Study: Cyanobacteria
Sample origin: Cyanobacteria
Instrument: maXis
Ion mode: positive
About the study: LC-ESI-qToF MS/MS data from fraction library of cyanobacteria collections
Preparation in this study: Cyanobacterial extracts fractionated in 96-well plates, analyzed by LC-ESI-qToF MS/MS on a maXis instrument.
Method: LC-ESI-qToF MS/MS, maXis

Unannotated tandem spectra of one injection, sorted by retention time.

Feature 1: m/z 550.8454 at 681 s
```
1. 159.966,108
2. 221.178,104
3. 287.144,94
4. 307.108,182
5. 481.257,96
6. 497.281,999
7. 498.283,133
8. 508.546,488
9. 509.555,355
10. 547.863,102
```

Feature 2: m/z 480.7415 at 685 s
```
1. 173.085,447
2. 177.135,485
3. 239.146,400
4. 280.103,428
5. 318.858,476
6. 348.994,438
7. 391.993,514
8. 441.299,999
9. 441.343,485
10. 442.304,657
```

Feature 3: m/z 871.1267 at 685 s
```
1. 158.962,241
2. 226.950,999
3. 310.306,143
4. 362.924,139
5. 430.910,243
6. 489.079,129
7. 498.904,184
8. 566.899,218
9. 634.877,173
10. 867.576,184
```

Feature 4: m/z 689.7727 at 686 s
```
1. 198.060,282
2. 276.133,275
3. 277.140,346
4. 333.157,406
5. 337.197,263
6. 377.227,999
7. 378.239,330
8. 589.411,609
9. 685.436,259
10. 686.443,812
```

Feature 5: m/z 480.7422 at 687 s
```
1. 127.145,762
2. 200.106,948
3. 226.089,694
4. 242.280,914
5. 243.941,762
6. 244.920,745
7. 270.307,830
8. 462.506,999
9. 475.017,745
10. 479.220,779
```

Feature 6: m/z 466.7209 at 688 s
```
1. 115.112,595
2. 130.994,583
3. 158.967,618
4. 226.952,999
5. 240.271,571
6. 242.280,511
7. 270.317,678
8. 311.246,571
9. 456.890,939
10. 464.289,678
```

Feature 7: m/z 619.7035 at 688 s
```
1. 142.055,439
2. 163.033,431
3. 181.044,431
4. 311.294,999
5. 391.240,792
6. 412.145,456
7. 581.383,603
8. 616.603,689
9. 617.426,551
10. 617.470,603
```

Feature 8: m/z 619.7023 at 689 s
```
1. 141.058,682
2. 158.966,609
3. 340.360,999
4. 362.922,585
5. 511.393,682
6. 520.582,597
7. 616.461,621
8. 617.445,682
9. 617.495,865
10. 617.541,889
```

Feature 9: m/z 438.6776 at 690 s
```
1. 158.964,648
2. 169.124,560
3. 211.081,604
4. 226.957,505
5. 303.177,472
6. 370.265,505
7. 371.164,999
8. 388.087,483
9. 424.276,472
10. 435.191,516
```

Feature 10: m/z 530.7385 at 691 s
```
1. 137.062,187
2. 158.965,239
3. 165.086,151
4. 226.952,999
5. 323.011,184
6. 463.272,158
7. 511.412,180
8. 527.214,198
9. 527.404,184
10. 528.548,375
```

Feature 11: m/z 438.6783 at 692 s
```
1. 119.950,471
2. 214.252,999
3. 242.286,386
4. 265.175,584
5. 286.312,405
6. 322.868,754
7. 366.784,490
8. 371.164,801
9. 375.787,415
10. 377.791,509
```

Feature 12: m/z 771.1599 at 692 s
```
1. 158.964,278
2. 226.951,999
3. 294.938,132
4. 362.930,274
5. 366.902,139
6. 430.915,255
7. 498.901,380
8. 566.899,208
9. 634.873,229
10. 767.484,190
```

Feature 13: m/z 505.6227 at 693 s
```
1. 184.890,999
2. 226.946,702
3. 256.261,803
4. 256.294,615
5. 284.298,753
6. 388.844,376
7. 479.263,384
8. 498.831,456
9. 503.273,413
10. 503.365,608
```

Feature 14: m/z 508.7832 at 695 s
```
1. 226.949,991
2. 256.261,999
3. 270.317,500
4. 284.293,737
5. 284.329,524
6. 310.920,467
7. 371.161,598
8. 441.294,541
9. 505.031,483
10. 505.419,590
```

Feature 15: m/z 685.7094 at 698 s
```
1. 158.968,313
2. 226.954,285
3. 227.960,296
4. 280.996,335
5. 362.929,301
6. 374.265,285
7. 441.296,274
8. 615.504,346
9. 621.467,307
10. 683.436,999
```

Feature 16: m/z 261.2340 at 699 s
```
1. 84.925,666
2. 188.982,594
3. 259.083,463
4. 259.108,999
5. 259.279,652
```

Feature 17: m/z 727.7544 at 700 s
```
1. 226.947,135
2. 355.254,167
3. 527.767,97
4. 657.369,97
5. 685.434,999
6. 686.438,307
7. 688.441,109
8. 698.473,210
9. 698.977,108
10. 724.477,114
```

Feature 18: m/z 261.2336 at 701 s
```
1. 162.973,745
2. 163.120,761
3. 188.985,713
4. 190.985,745
5. 193.078,713
6. 195.099,745
7. 228.859,729
8. 259.026,824
9. 259.120,999
10. 259.284,808
```

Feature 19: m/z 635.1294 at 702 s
```
1. 158.963,574
2. 226.950,999
3. 362.926,769
4. 363.937,137
5. 430.914,512
6. 498.899,228
7. 631.483,133
8. 632.487,139
9. 633.411,262
10. 633.503,310
```

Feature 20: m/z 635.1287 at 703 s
```
1. 158.963,313
2. 226.952,999
3. 227.954,165
4. 362.926,840
5. 430.911,521
6. 431.918,153
7. 482.535,224
8. 498.903,161
9. 566.884,163
10. 633.421,167
```

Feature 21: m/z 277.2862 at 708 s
```
1. 177.085,740
2. 184.826,870
3. 235.139,814
4. 237.126,777
5. 254.057,814
6. 261.916,685
7. 275.116,999
8. 275.150,592
```

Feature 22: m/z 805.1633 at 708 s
```
1. 137.055,117
2. 226.951,999
3. 362.924,147
4. 430.914,253
5. 499.906,134
6. 634.880,173
7. 703.872,115
8. 801.667,129
9. 802.445,117
10. 803.609,138
```

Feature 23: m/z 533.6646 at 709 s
```
1. 90.975,109
2. 158.963,259
3. 226.949,999
4. 381.366,118
5. 398.364,197
6. 404.922,141
7. 504.326,120
8. 530.371,118
9. 530.534,280
10. 531.528,321
```

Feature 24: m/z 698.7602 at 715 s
```
1. 158.965,132
2. 213.907,137
3. 226.951,999
4. 362.929,265
5. 430.913,542
6. 431.915,164
7. 498.904,273
8. 566.893,329
9. 634.871,141
10. 696.650,188
```

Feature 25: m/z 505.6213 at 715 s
```
1. 135.050,862
2. 188.992,531
3. 226.898,614
4. 231.123,476
5. 233.018,467
6. 252.873,513
7. 284.317,541
8. 371.165,999
9. 381.193,541
10. 437.232,513
```

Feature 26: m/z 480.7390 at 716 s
```
1. 225.211,465
2. 227.213,500
3. 256.295,999
4. 260.126,476
5. 296.154,511
6. 319.226,604
7. 401.938,511
8. 436.478,604
9. 439.500,534
10. 442.312,488
```

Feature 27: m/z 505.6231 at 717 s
```
1. 167.146,742
2. 184.881,923
3. 194.139,893
4. 270.314,696
5. 320.874,681
6. 406.439,923
7. 437.229,999
8. 444.323,681
9. 447.177,878
10. 503.439,757
```

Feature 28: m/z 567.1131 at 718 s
```
1. 158.963,759
2. 226.951,999
3. 294.939,167
4. 301.212,153
5. 362.928,703
6. 363.926,228
7. 430.911,577
8. 431.916,141
9. 521.587,165
10. 522.555,124
```

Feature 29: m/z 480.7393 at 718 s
```
1. 106.949,555
2. 242.280,569
3. 256.999,527
4. 344.974,555
5. 434.208,597
6. 441.290,999
7. 462.742,514
8. 478.268,541
9. 478.315,805
10. 478.490,583
```

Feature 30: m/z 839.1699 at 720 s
```
1. 158.961,278
2. 226.949,999
3. 362.925,340
4. 430.913,309
5. 431.918,112
6. 498.903,141
7. 566.889,508
8. 702.860,284
9. 837.561,157
10. 837.628,135
```

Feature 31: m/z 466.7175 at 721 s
```
1. 129.995,586
2. 158.963,759
3. 243.279,999
4. 245.207,679
5. 267.309,679
6. 362.938,573
7. 394.247,693
8. 407.702,626
9. 463.781,679
10. 464.294,959
```

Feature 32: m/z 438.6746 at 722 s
```
1. 172.069,316
2. 226.958,342
3. 242.284,387
4. 274.983,335
5. 304.902,335
6. 314.179,335
7. 371.162,999
8. 372.161,496
9. 406.206,335
10. 420.425,380
```

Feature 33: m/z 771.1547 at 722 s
```
1. 158.962,218
2. 226.951,999
3. 265.962,127
4. 362.926,220
5. 430.916,346
6. 498.900,308
7. 566.890,274
8. 634.870,121
9. 673.501,126
10. 702.876,126
```

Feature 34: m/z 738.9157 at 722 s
```
1. 226.951,803
2. 236.148,521
3. 341.270,271
4. 362.925,271
5. 410.315,196
6. 474.381,368
7. 482.378,521
8. 500.388,999
9. 655.483,203
10. 736.487,332
```

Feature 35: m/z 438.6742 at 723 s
```
1. 200.949,438
2. 214.245,651
3. 232.984,595
4. 241.192,438
5. 242.286,999
6. 339.281,472
7. 371.165,494
8. 398.364,449
9. 415.001,472
10. 419.435,494
```

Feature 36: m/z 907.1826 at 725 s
```
1. 158.963,188
2. 226.951,999
3. 294.941,137
4. 362.927,382
5. 430.912,188
6. 498.895,137
7. 566.895,155
8. 581.215,157
9. 634.877,307
10. 770.852,245
```

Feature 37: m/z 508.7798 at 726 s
```
1. 226.952,999
2. 256.303,533
3. 257.262,398
4. 270.313,661
5. 293.169,390
6. 367.751,383
7. 463.253,376
8. 472.395,398
9. 506.521,466
10. 506.557,368
```

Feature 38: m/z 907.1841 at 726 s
```
1. 158.963,333
2. 226.949,999
3. 362.929,290
4. 430.918,172
5. 494.556,163
6. 537.226,153
7. 581.231,159
8. 634.878,180
9. 702.851,168
10. 905.670,138
```

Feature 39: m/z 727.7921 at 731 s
```
1. 226.949,322
2. 355.261,260
3. 589.475,143
4. 685.435,999
5. 686.438,537
6. 687.432,171
7. 687.465,267
8. 695.428,153
9. 725.520,195
10. 725.768,156
```

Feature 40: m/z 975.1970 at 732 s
```
1. 226.950,999
2. 294.939,213
3. 362.926,390
4. 430.915,154
5. 566.881,110
6. 702.864,198
7. 838.845,234
8. 839.834,91
9. 906.839,131
10. 971.683,103
```

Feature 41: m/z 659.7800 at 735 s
```
1. 161.057,529
2. 207.065,464
3. 225.077,999
4. 249.144,939
5. 333.232,452
6. 437.216,482
7. 489.319,422
8. 546.371,446
9. 549.333,392
10. 657.370,910
```

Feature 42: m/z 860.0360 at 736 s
```
1. 270.976,999
2. 449.292,988
3. 475.970,801
4. 566.897,878
5. 719.855,801
6. 755.594,845
7. 856.648,757
8. 857.440,878
9. 857.684,911
10. 858.203,768
```

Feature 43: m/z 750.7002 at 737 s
```
1. 79.094,136
2. 226.950,124
3. 709.380,999
4. 710.386,237
5. 711.379,355
6. 712.387,223
7. 746.588,136
8. 746.853,136
9. 747.843,147
10. 748.499,227
```

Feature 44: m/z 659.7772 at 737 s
```
1. 208.069,399
2. 221.118,543
3. 225.075,999
4. 249.146,994
5. 335.264,518
6. 351.285,383
7. 489.319,979
8. 490.319,399
9. 601.441,658
10. 657.367,658
```

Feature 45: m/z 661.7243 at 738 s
```
1. 161.055,289
2. 225.077,438
3. 226.950,265
4. 249.145,999
5. 250.147,238
6. 333.271,221
7. 362.923,219
8. 489.317,322
9. 658.513,443
10. 659.503,310
```

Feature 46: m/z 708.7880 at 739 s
```
1. 439.198,346
2. 495.265,999
3. 496.268,297
4. 551.326,379
5. 552.330,299
6. 607.390,161
7. 608.393,144
8. 663.450,641
9. 664.457,247
10. 665.461,215
```

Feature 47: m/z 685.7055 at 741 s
```
1. 685.437,999
```

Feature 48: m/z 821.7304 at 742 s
```
1. 157.082,151
2. 161.106,137
3. 226.949,279
4. 362.924,223
5. 430.914,135
6. 685.434,999
7. 686.437,554
8. 687.434,135
9. 818.620,100
10. 819.631,102
```

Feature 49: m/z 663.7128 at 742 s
```
1. 362.921,222
2. 383.139,217
3. 439.204,316
4. 440.206,256
5. 495.266,999
6. 496.269,402
7. 551.330,213
8. 607.388,529
9. 608.389,197
10. 661.463,192
```

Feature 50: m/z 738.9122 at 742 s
```
1. 158.963,488
2. 226.952,641
3. 362.923,457
4. 430.911,426
5. 474.378,779
6. 500.395,999
7. 501.395,775
8. 685.432,506
9. 735.484,506
10. 736.541,761
```

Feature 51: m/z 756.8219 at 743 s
```
1. 673.530,106
2. 674.542,81
3. 685.436,999
4. 686.440,436
5. 687.437,134
6. 711.376,295
7. 712.381,541
8. 713.388,162
9. 753.420,264
10. 754.424,111
```

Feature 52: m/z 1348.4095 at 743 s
```
1. 158.962,83
2. 226.952,142
3. 352.904,55
4. 430.926,53
5. 498.903,56
6. 685.432,999
7. 686.438,363
8. 687.439,165
9. 702.871,58
10. 1330.793,59
```

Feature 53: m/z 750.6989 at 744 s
```
1. 685.434,216
2. 686.436,105
3. 693.349,52
4. 709.381,999
5. 710.382,400
6. 711.378,614
7. 712.380,150
8. 713.385,47
```

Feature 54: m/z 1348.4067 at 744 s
```
1. 226.947,165
2. 362.923,80
3. 407.356,58
4. 566.879,61
5. 634.875,59
6. 685.437,999
7. 686.434,312
8. 687.443,99
9. 688.454,95
10. 829.725,60
```

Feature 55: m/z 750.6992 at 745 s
```
1. 685.435,105
2. 686.434,47
3. 709.382,999
4. 710.386,439
5. 711.383,522
6. 712.385,192
7. 713.381,46
```

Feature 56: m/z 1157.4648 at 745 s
```
1. 158.963,186
2. 200.956,119
3. 226.952,455
4. 360.947,129
5. 362.927,178
6. 430.919,239
7. 494.566,999
8. 495.568,318
9. 1050.322,125
10. 1071.750,133
```

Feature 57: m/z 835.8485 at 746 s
```
1. 158.963,136
2. 173.076,398
3. 175.122,211
4. 226.950,999
5. 294.941,136
6. 362.926,164
7. 430.914,301
8. 566.889,348
9. 702.864,153
10. 770.843,125
```

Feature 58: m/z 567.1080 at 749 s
```
1. 158.963,461
2. 226.950,999
3. 282.308,101
4. 294.937,248
5. 362.926,666
6. 363.928,141
7. 385.171,88
8. 430.908,554
9. 431.917,105
10. 523.546,104
```

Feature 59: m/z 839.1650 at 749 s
```
1. 158.962,89
2. 226.951,999
3. 227.953,88
4. 291.198,100
5. 362.924,336
6. 430.910,424
7. 566.889,396
8. 566.945,84
9. 634.871,166
10. 702.861,220
```

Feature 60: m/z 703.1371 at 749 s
```
1. 158.963,603
2. 226.950,999
3. 227.958,145
4. 294.933,145
5. 362.924,257
6. 430.913,536
7. 431.917,107
8. 498.899,317
9. 551.329,115
10. 566.887,182
```

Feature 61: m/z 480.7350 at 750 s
```
1. 140.061,722
2. 256.261,892
3. 257.300,815
4. 270.311,692
5. 347.022,722
6. 356.145,738
7. 399.211,692
8. 413.284,692
9. 441.293,938
10. 446.802,999
```

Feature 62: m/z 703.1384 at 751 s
```
1. 159.024,440
2. 227.040,999
3. 228.039,75
4. 363.069,289
5. 431.083,665
6. 432.088,67
7. 495.461,89
8. 499.097,244
9. 567.106,104
10. 635.117,137
```

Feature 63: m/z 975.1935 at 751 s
```
1. 159.024,129
2. 227.039,999
3. 295.049,279
4. 363.068,261
5. 431.081,200
6. 567.104,174
7. 635.118,133
8. 703.133,326
9. 771.158,194
10. 839.162,261
```
